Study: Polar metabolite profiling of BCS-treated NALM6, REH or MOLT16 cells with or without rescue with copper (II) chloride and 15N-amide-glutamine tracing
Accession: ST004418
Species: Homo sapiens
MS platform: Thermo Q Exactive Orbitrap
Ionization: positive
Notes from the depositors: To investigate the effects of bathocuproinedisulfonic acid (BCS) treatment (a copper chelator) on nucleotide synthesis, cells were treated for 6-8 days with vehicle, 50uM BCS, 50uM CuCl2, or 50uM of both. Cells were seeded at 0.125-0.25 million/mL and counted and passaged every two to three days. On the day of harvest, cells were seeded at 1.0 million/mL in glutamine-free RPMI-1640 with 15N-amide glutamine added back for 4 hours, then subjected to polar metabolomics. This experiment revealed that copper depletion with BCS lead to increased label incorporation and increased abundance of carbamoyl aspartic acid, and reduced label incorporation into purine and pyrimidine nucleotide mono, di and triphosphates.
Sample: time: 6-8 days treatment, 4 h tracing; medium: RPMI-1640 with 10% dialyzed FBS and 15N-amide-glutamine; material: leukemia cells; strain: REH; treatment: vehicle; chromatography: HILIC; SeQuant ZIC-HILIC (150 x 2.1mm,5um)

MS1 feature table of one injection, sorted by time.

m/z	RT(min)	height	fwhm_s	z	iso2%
422.035	10.20	1.6e5	9	-	-
422.128	10.20	1.2e5	12	-	-
122.097	10.23	8.5e5	164	1	-
72.044	10.23	6.1e5	16	-	-
384.093	10.23	4.9e5	16	-	-
74.024	10.23	4.5e5	15	-	-
320.107	10.23	3.3e5	10	-	-
285.093	10.23	2.3e5	121	-	-
508.187	10.23	2.3e5	10	-	-
141.066	10.23	2.0e5	79	-	-
136.112	10.23	2.0e5	189	-	-
228.050	10.23	1.9e5	28	-	-
170.118	10.23	1.9e5	33	-	-
212.165	10.23	1.8e5	543	-	-
103.039	10.23	1.7e5	15	-	-
287.086	10.23	1.6e5	15	-	-
329.004	10.23	1.6e5	36	-	-
110.057	10.23	1.5e5	28	-	-
97.028	10.23	1.4e5	25	-	-
299.086	10.23	1.4e5	15	-	-
127.051	10.23	1.0e5	31	-	-
631.065	10.25	8.3e5	13	-	-
178.071	10.25	8.0e5	42	-	-
239.066	10.25	1.9e5	22	-	-
215.055	10.25	1.8e5	7	-	-
406.096	10.25	1.7e5	26	-	-
274.091	10.25	1.7e5	13	-	-
73.028	10.25	1.6e5	15	-	-
335.107	10.25	1.5e5	28	-	-
181.061	10.25	1.4e5	44	-	-
300.083	10.25	1.2e5	9	-	-
347.107	10.25	1.1e5	12	-	-
160.134	10.25	1.1e5	31	-	-
98.984	10.28	8.5e5	13	-	-
352.100	10.28	8.1e5	17	-	-
148.067	10.28	4.2e5	19	-	-
145.063	10.28	4.1e5	13	-	-
85.028	10.28	3.5e5	13	-	-
213.099	10.28	3.3e5	44	-	-
233.076	10.28	3.2e5	32	-	-
289.066	10.28	3.1e5	16	-	-
356.129	10.28	2.6e5	17	-	-
311.115	10.28	2.4e5	35	-	-
312.091	10.28	2.1e5	45	-	-
406.005	10.28	2.1e5	13	-	-
436.107	10.28	2.0e5	23	-	-
380.081	10.28	1.9e5	33	-	-
380.117	10.28	1.9e5	20	-	-
396.112	10.28	1.8e5	32	-	-
253.066	10.28	1.7e5	26	-	-
466.118	10.28	1.7e5	25	-	-
360.149	10.28	1.7e5	28	-	-
576.120	10.28	1.6e5	16	-	-
557.075	10.28	1.5e5	13	-	-
412.088	10.28	1.4e5	25	-	-
484.129	10.28	1.4e5	12	-	-
221.077	10.30	8.8e5	44	-	-
365.117	10.30	6.6e5	20	-	-
277.115	10.30	4.8e5	15	-	-
254.087	10.30	4.6e5	17	-	-
365.104	10.30	3.8e5	19	-	-
630.068	10.30	3.7e5	16	-	-
577.089	10.30	2.9e5	10	-	-
472.128	10.30	2.3e5	12	-	-
275.075	10.30	2.1e5	35	-	-
449.013	10.30	1.7e5	15	-	-
290.050	10.30	1.4e5	28	-	-
360.091	10.30	1.3e5	39	-	-
134.118	10.30	1.3e5	39	-	-
550.126	10.30	1.3e5	13	-	-
211.059	10.30	1.3e5	12	-	-
416.081	10.30	1.1e5	31	-	-
251.087	10.32	7.8e5	15	-	-
324.091	10.32	5.7e5	28	-	-
296.130	10.32	5.0e5	177	-	-
248.076	10.32	4.8e5	32	-	-
249.000	10.32	4.5e5	15	-	-
757.083	10.32	3.9e5	15	-	-
114.092	10.32	3.8e5	569	-	-
126.019	10.32	3.5e5	17	-	-
232.081	10.32	3.3e5	38	-	-
272.076	10.32	2.7e5	20	-	-
255.008	10.32	2.6e5	28	-	-
246.060	10.32	2.5e5	44	-	-
303.081	10.32	2.3e5	31	-	-
261.060	10.32	2.3e5	34	-	-
424.088	10.32	2.3e5	15	-	-
307.065	10.32	2.2e5	23	-	-
342.101	10.32	2.2e5	35	-	-
171.005	10.32	2.0e5	12	-	-
450.053	10.32	1.9e5	20	-	-
111.055	10.32	1.9e5	75	-	-
95.013	10.32	1.8e5	23	-	-
432.042	10.32	1.8e5	19	-	-
76.039	10.32	1.8e5	33	-	-
110.024	10.32	1.8e5	15	-	-
558.109	10.32	1.7e5	12	-	-
256.263	10.32	1.7e5	31	-	-
214.071	10.32	1.6e5	45	-	-
325.075	10.32	1.6e5	12	-	-
196.061	10.32	1.4e5	44	-	-
467.024	10.32	1.4e5	16	-	-
256.043	10.32	1.2e5	20	-	-
367.004	10.32	9.8e4	10	-	-
410.072	10.35	8.6e5	17	-	-
129.018	10.35	7.7e5	17	-	-
211.045	10.35	7.6e5	12	-	-
228.195	10.35	7.2e5	484	1	-
425.053	10.35	5.7e5	13	-	-
235.092	10.35	4.7e5	19	-	-
193.035	10.35	4.7e5	16	-	-
420.097	10.35	4.4e5	12	-	-
147.029	10.35	3.8e5	23	-	-
225.080	10.35	3.7e5	33	-	-
245.065	10.35	3.1e5	17	-	-
444.043	10.35	2.7e5	15	-	-
214.091	10.35	2.6e5	34	-	-
257.076	10.35	2.3e5	23	-	-
316.065	10.35	2.0e5	22	-	-
309.092	10.35	2.0e5	20	-	-
160.007	10.35	1.9e5	39	-	-
143.045	10.35	1.9e5	39	-	-
118.050	10.35	1.9e5	25	-	-
362.069	10.35	1.7e5	46	-	-
274.054	10.35	1.7e5	19	-	-
263.099	10.35	1.7e5	9	-	-
197.006	10.35	1.7e5	10	-	-
196.082	10.35	1.6e5	66	-	-
213.160	10.35	1.6e5	551	-	-
371.059	10.35	1.6e5	12	-	-
198.040	10.35	1.5e5	20	-	-
185.056	10.35	1.5e5	19	-	-
279.070	10.35	1.5e5	17	-	-
746.603	10.35	1.2e5	29	-	-
338.108	10.35	1.2e5	10	-	-
274.040	10.35	1.2e5	13	-	-
433.038	10.37	8.3e5	17	-	-
384.076	10.37	8.1e5	20	-	-
360.112	10.37	6.2e5	17	-	-
215.067	10.37	6.2e5	17	-	-
427.086	10.37	5.1e5	16	-	-
203.067	10.37	4.8e5	35	-	-
358.097	10.37	4.7e5	25	-	-
216.050	10.37	4.5e5	16	-	-
148.067	10.37	4.0e5	17	-	-
445.097	10.37	3.7e5	16	-	-
162.040	10.37	3.6e5	26	-	-
263.075	10.37	3.5e5	23	-	-
532.115	10.37	3.3e5	10	-	-
100.039	10.37	3.1e5	17	-	-
144.029	10.37	3.0e5	22	-	-
256.030	10.37	2.4e5	22	-	-
414.059	10.37	2.3e5	19	-	-
366.101	10.37	2.3e5	23	-	-
473.031	10.37	2.2e5	17	-	-
348.069	10.37	2.0e5	25	-	-
448.998	10.37	1.7e5	15	-	-
284.097	10.37	1.7e5	17	-	-
208.093	10.37	1.7e5	9	-	-
408.112	10.37	1.7e5	69	-	-
397.124	10.37	1.6e5	20	-	-
245.076	10.37	1.4e5	51	-	-
111.008	10.37	1.0e5	20	-	-
451.049	10.40	7.9e5	19	1	-
365.067	10.40	7.5e5	22	-	-
275.086	10.40	7.3e5	16	-	-
266.086	10.40	7.2e5	32	-	-
234.060	10.40	5.8e5	23	-	-
340.086	10.40	5.8e5	25	-	-
332.060	10.40	4.9e5	29	-	-
321.091	10.40	4.8e5	23	-	-
380.098	10.40	4.4e5	13	-	-
366.064	10.40	4.1e5	9	-	-
260.076	10.40	4.0e5	38	-	-
385.060	10.40	4.0e5	12	-	-
462.054	10.40	3.5e5	15	-	-
235.056	10.40	3.5e5	29	-	-
231.061	10.40	3.1e5	19	-	-
218.066	10.40	3.1e5	23	-	-
258.060	10.40	2.8e5	33	-	-
113.023	10.40	2.8e5	26	-	-
415.028	10.40	2.6e5	17	-	-
242.066	10.40	2.5e5	31	-	-
409.076	10.40	2.4e5	15	-	-
155.045	10.40	2.3e5	19	-	-
423.016	10.40	2.3e5	10	-	-
378.102	10.40	1.8e5	47	-	-
286.054	10.40	1.7e5	17	-	-
249.071	10.40	1.7e5	31	-	-
200.056	10.40	1.6e5	33	-	-
421.334	10.40	1.5e5	50	-	-
189.087	10.40	1.4e5	9	-	-
376.086	10.40	1.4e5	25	-	-
392.118	10.40	1.2e5	23	-	-
167.034	10.40	1.1e5	69	-	-
430.118	10.40	1.1e5	6	-	-
81.045	10.40	9.5e4	106	-	-
363.053	10.42	5.5e5	22	-	-
368.081	10.42	4.2e5	26	-	-
338.118	10.42	4.0e5	16	-	-
189.054	10.42	2.8e5	13	-	-
173.056	10.42	2.7e5	22	-	-
142.050	10.42	2.6e5	39	-	-
148.055	10.42	2.6e5	13	-	-
307.076	10.42	2.5e5	19	-	-
188.056	10.42	2.3e5	28	-	-
467.009	10.42	2.3e5	22	-	-
360.054	10.42	2.2e5	40	-	-
351.047	10.42	2.0e5	13	-	-
186.063	10.42	2.0e5	16	-	-
197.056	10.42	2.0e5	20	-	-
300.070	10.42	1.9e5	29	-	-
172.024	10.42	1.7e5	23	-	-
663.452	10.42	1.5e5	48	-	-
141.041	10.42	1.4e5	13	-	-
460.108	10.42	1.4e5	19	-	-
331.076	10.42	1.2e5	16	-	-
388.086	10.42	1.0e5	32	-	-
141.018	10.44	6.2e5	19	-	-
304.065	10.44	5.8e5	31	-	-
184.067	10.44	5.5e5	9	-	-
351.102	10.44	5.2e5	19	-	-
334.076	10.44	4.6e5	31	-	-
335.096	10.44	3.8e5	23	-	-
143.035	10.44	3.6e5	12	-	-
306.081	10.44	3.4e5	65	-	-
305.049	10.44	3.1e5	25	-	-
273.071	10.44	2.6e5	29	-	-
227.183	10.44	2.1e5	547	-	-
320.096	10.44	2.1e5	23	-	-
449.091	10.44	1.8e5	26	-	-
192.087	10.44	1.7e5	41	-	-
338.341	10.44	1.4e5	23	-	-
128.144	10.44	1.2e5	123	-	-
224.055	10.44	1.2e5	22	-	-
186.040	10.47	8.7e5	12	-	-
291.081	10.47	6.8e5	19	-	-
232.042	10.47	5.9e5	45	-	-
169.014	10.47	4.9e5	12	-	-
491.090	10.47	3.8e5	29	-	-
262.102	10.47	3.8e5	31	-	-
239.139	10.47	3.2e5	136	-	-
353.106	10.47	3.1e5	37	-	-
394.107	10.47	2.7e5	9	-	-
277.066	10.47	2.3e5	23	-	-
191.019	10.47	2.2e5	12	-	-
329.047	10.47	1.8e5	48	-	-
332.044	10.47	1.8e5	20	-	-
194.085	10.47	1.7e5	22	-	-
338.071	10.47	1.5e5	26	-	-
345.041	10.47	1.5e5	23	-	-
245.193	10.47	1.3e5	484	-	-
210.040	10.49	2.6e5	12	-	-
441.035	10.49	1.6e5	12	-	-
182.045	10.49	1.4e5	19	-	-
102.128	10.49	9.8e4	119	-	-
350.107	10.49	9.4e4	7	-	-
444.078	10.52	5.6e5	12	-	-
449.034	10.52	4.2e5	13	-	-
140.034	10.52	3.8e5	15	-	-
443.081	10.52	1.8e5	9	-	-
219.057	10.52	1.2e5	35	-	-
406.058	10.52	1.2e5	13	-	-
355.097	10.52	1.2e5	20	-	-
420.113	10.52	1.1e5	19	-	-
110.071	10.52	1.1e5	38	-	-
244.045	10.54	3.1e5	18	-	-
354.102	10.54	2.7e5	37	-	-
426.068	10.54	2.5e5	12	-	-
268.102	10.54	2.0e5	42	-	-
400.144	10.54	1.1e5	6	-	-
172.061	10.54	9.9e4	40	-	-
358.074	10.54	8.2e4	37	-	-
264.071	10.57	5.9e5	40	-	-
365.081	10.57	3.6e5	10	-	-
375.089	10.57	2.4e5	40	-	-
439.019	10.57	2.0e5	10	-	-
187.021	10.57	1.9e5	15	-	-
451.119	10.57	1.5e5	23	-	-
340.026	10.57	1.3e5	30	-	-
253.008	10.57	1.3e5	10	-	-
230.999	10.57	1.2e5	9	-	-
287.039	10.57	1.1e5	16	-	-
171.040	10.57	1.0e5	15	-	-
391.086	10.57	8.6e4	21	-	-
430.118	10.57	7.6e4	10	-	-
367.004	10.57	7.4e4	13	-	-
377.165	10.59	1.2e5	105	-	-
263.123	10.59	1.0e5	9	-	-
178.123	10.59	9.6e4	80	-	-
390.063	10.62	4.6e5	32	-	-
201.051	10.62	3.0e5	13	-	-
359.069	10.62	2.7e5	15	-	-
333.105	10.62	2.5e5	15	-	-
392.081	10.62	1.3e5	16	-	-
198.186	10.62	1.1e5	464	-	-
431.079	10.62	9.2e4	27	-	-
183.041	10.62	9.1e4	10	-	-
151.097	10.62	9.1e4	499	-	-
475.094	10.64	3.0e5	37	1	-
461.015	10.64	1.9e5	13	-	-
344.057	10.64	1.7e5	47	-	-
371.128	10.64	1.5e5	15	-	-
357.054	10.64	1.4e5	10	-	-
433.094	10.64	1.1e5	16	-	-
89.071	10.64	7.8e4	22	-	-
367.096	10.64	7.1e4	16	-	-
228.232	10.64	6.7e4	18	-	-
335.072	10.66	7.1e5	13	-	-
347.057	10.66	4.2e5	19	-	-
209.003	10.66	3.3e5	30	-	-
283.018	10.66	2.7e5	13	-	-
243.026	10.66	2.4e5	16	-	-
234.077	10.66	1.3e5	34	-	-
868.133	10.66	8.4e4	10	-	-
281.139	10.66	7.9e4	120	-	-
248.087	10.69	2.9e5	19	-	-
214.032	10.69	2.0e5	53	-	-
237.108	10.69	1.3e5	31	-	-
198.040	10.69	7.7e4	12	-	-
398.108	10.71	8.2e4	30	-	-
295.076	10.74	4.4e5	13	-	-
245.056	10.74	2.7e5	13	-	-
390.102	10.74	2.5e5	21	-	-
317.047	10.74	2.0e5	19	-	-
134.027	10.74	1.6e5	13	-	-
349.086	10.74	1.5e5	71	-	-
229.043	10.74	1.1e5	22	-	-
598.000	10.76	6.7e5	30	1	17
88.022	10.76	1.2e5	242	-	-
164.085	10.76	8.9e4	19	-	-
667.121	10.76	7.3e4	12	-	-
401.137	10.76	7.0e4	9	-	-
384.294	10.76	6.8e4	18	-	-
602.956	10.81	1.4e5	25	-	-
203.053	10.81	1.2e5	10	-	-
448.107	10.81	1.2e5	27	-	-
146.981	10.81	9.9e4	81	-	-
313.142	10.81	8.8e4	37	-	-
160.007	10.81	8.3e4	86	-	-
174.998	10.81	8.0e4	18	-	-
418.096	10.81	6.9e4	15	-	-
347.071	10.84	4.3e5	21	-	-
342.042	10.84	2.7e5	33	-	-
369.052	10.84	2.2e5	12	-	-
346.075	10.86	2.1e5	34	-	-
150.998	10.86	1.7e5	13	-	-
261.021	10.86	1.2e5	12	-	-
222.983	10.86	1.0e5	10	-	-
178.159	10.86	7.2e4	18	-	-
361.086	10.86	6.7e4	7	-	-
299.036	10.89	1.8e5	13	-	-
441.115	10.89	6.9e4	24	-	-
245.026	10.89	6.8e4	15	-	-
104.107	10.91	5.1e5	44	-	-
322.112	10.91	1.7e5	19	-	-
464.234	10.91	1.1e5	12	-	-
229.199	10.91	9.0e4	424	-	-
512.161	10.91	7.2e4	9	-	-
205.082	10.94	2.6e5	16	-	-
313.028	10.94	2.5e5	13	1	-
277.054	10.94	2.3e5	16	-	-
161.056	10.94	1.6e5	19	-	-
467.101	10.94	1.1e5	16	-	-
276.154	10.94	8.7e4	7	-	-
431.383	10.94	7.5e4	21	-	-
273.036	10.96	7.1e5	16	-	-
484.129	10.96	4.6e5	21	1	-
243.060	10.96	8.9e4	12	-	-
291.047	10.96	8.8e4	10	-	-
261.071	10.99	7.9e5	19	-	-
236.076	10.99	5.6e5	22	-	-
101.071	10.99	3.2e5	177	-	-
385.036	10.99	2.4e5	13	-	-
722.506	10.99	6.9e4	28	-	-
275.087	11.01	7.9e5	6	-	-
366.065	11.01	7.7e5	6	-	-
293.097	11.01	7.5e5	6	-	-
232.081	11.01	6.0e5	6	-	-
303.081	11.01	5.7e5	6	-	-
339.102	11.01	4.6e5	6	-	-
364.097	11.01	4.3e5	6	-	-
319.076	11.01	4.1e5	6	-	-
239.066	11.01	3.9e5	10	-	-
289.054	11.01	3.3e5	6	-	-
251.087	11.01	3.3e5	10	-	-
167.082	11.01	2.5e5	141	-	-
214.071	11.01	1.9e5	7	-	-
424.108	11.01	1.2e5	66	-	-
363.102	11.01	1.2e5	24	-	-
285.071	11.01	1.2e5	16	-	-
190.071	11.01	1.1e5	10	-	-
329.060	11.01	1.1e5	16	-	-
129.066	11.01	9.4e4	34	-	-
380.117	11.01	9.2e4	34	-	-
444.078	11.01	8.6e4	34	-	-
113.071	11.01	8.4e4	13	-	-
245.076	11.01	8.2e4	10	-	-
288.195	11.01	6.5e4	9	-	-
274.055	11.04	2.4e5	21	-	-
